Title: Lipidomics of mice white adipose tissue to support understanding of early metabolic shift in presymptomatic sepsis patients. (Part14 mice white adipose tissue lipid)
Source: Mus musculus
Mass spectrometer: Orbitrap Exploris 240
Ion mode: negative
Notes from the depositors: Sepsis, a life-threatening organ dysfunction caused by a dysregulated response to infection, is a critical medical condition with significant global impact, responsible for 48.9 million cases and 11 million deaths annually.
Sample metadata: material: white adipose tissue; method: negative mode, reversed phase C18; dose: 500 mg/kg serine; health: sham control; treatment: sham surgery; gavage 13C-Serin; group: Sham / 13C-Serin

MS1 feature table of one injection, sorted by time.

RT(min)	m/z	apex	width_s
12.55	1034.098	9.6e5	12
12.55	829.643	7.4e5	13
12.55	1162.053	3.3e5	12
12.55	1140.154	3.0e5	12
12.55	1171.082	1.7e5	9
12.55	1088.151	1.7e5	14
12.61	1052.173	2.6e5	9
12.63	1062.065	5.2e5	9
12.63	1072.094	3.6e5	8
12.63	1053.170	3.2e5	12
12.63	1060.066	3.2e5	9
12.63	1070.093	3.1e5	8
12.63	1051.177	2.3e5	9
12.63	1052.039	1.7e5	7
12.71	1090.060	9.6e5	12
12.71	1097.053	1.7e5	10
12.72	795.573	2.9e5	13
12.72	1116.138	1.7e5	26
12.73	893.155	6.5e5	14
12.73	1085.171	3.1e5	11
12.74	1094.056	9.6e5	12
12.74	1091.060	9.2e5	12
12.75	1028.192	1.0e6	11
12.75	794.570	6.3e5	12
12.75	1033.188	1.7e5	11
12.75	1024.177	1.6e5	11
12.76	1007.167	2.5e5	11
12.77	756.336	3.0e5	14
12.77	763.372	1.8e5	13
12.78	752.340	8.9e5	13
12.79	681.512	2.7e5	12
12.80	762.369	3.4e5	13
12.80	764.367	2.4e5	13
12.82	755.341	3.6e5	14
12.82	600.513	2.1e5	11
12.86	610.541	5.8e5	12
12.87	627.532	1.6e5	13
12.98	1152.018	2.3e5	6
12.99	1160.052	2.7e5	7
12.99	1138.065	1.7e5	16
13.00	1110.118	1.0e6	7
13.00	728.560	1.9e5	10
13.01	1162.050	4.2e5	6
13.01	1056.094	1.8e5	4
13.01	1291.168	1.7e5	5
13.02	1061.139	5.3e5	5
13.02	1037.196	2.5e5	6
13.02	1024.178	2.0e5	7
13.02	830.646	1.7e5	8
13.03	1139.153	1.1e6	5
13.03	1090.156	2.9e5	4
13.03	1066.136	2.3e5	4
13.05	1017.197	1.9e5	5
13.06	803.105	1.1e6	6
13.06	829.644	2.3e5	11
13.07	753.473	6.2e5	6
13.07	365.884	2.0e5	17
13.07	698.502	1.9e5	7
13.07	796.348	1.7e5	6
13.07	921.150	1.6e5	7
13.07	750.345	1.5e5	7
13.08	304.914	9.4e5	184
13.08	749.499	7.2e5	5
13.08	311.169	6.1e5	19
13.08	1078.164	2.3e5	6
13.08	508.876	2.0e5	12
13.08	798.347	2.0e5	5
13.08	265.148	1.6e5	8
13.09	762.369	1.5e6	6
13.09	756.336	9.1e5	8
13.09	325.184	7.6e5	8
13.09	680.515	6.5e5	6
13.09	772.398	6.3e5	5
13.09	297.153	2.8e5	9
13.09	691.425	2.2e5	4
13.09	775.346	2.2e5	7
13.09	1308.867	1.8e5	3
13.10	1235.143	6.2e5	10
13.10	440.888	3.5e5	14
13.10	1221.189	3.2e5	6
13.10	421.226	3.2e5	6
13.10	288.936	2.9e5	177
13.10	1191.097	2.6e5	3
13.10	627.476	2.1e5	4
13.10	1027.244	2.1e5	3
13.10	782.426	1.9e5	3
13.10	1025.243	1.9e5	6
13.10	1098.203	1.8e5	5
13.11	1236.145	8.5e5	7
13.11	1086.218	4.4e5	5
13.11	339.200	4.1e5	14
13.11	1145.093	3.5e5	5
13.11	492.109	3.4e5	6
13.11	248.960	2.7e5	5
13.11	1224.182	2.7e5	5
13.11	776.560	2.4e5	5
13.11	1088.219	2.4e5	5
13.11	639.127	1.7e5	3
13.11	377.272	1.6e5	6
13.11	951.232	1.6e5	8
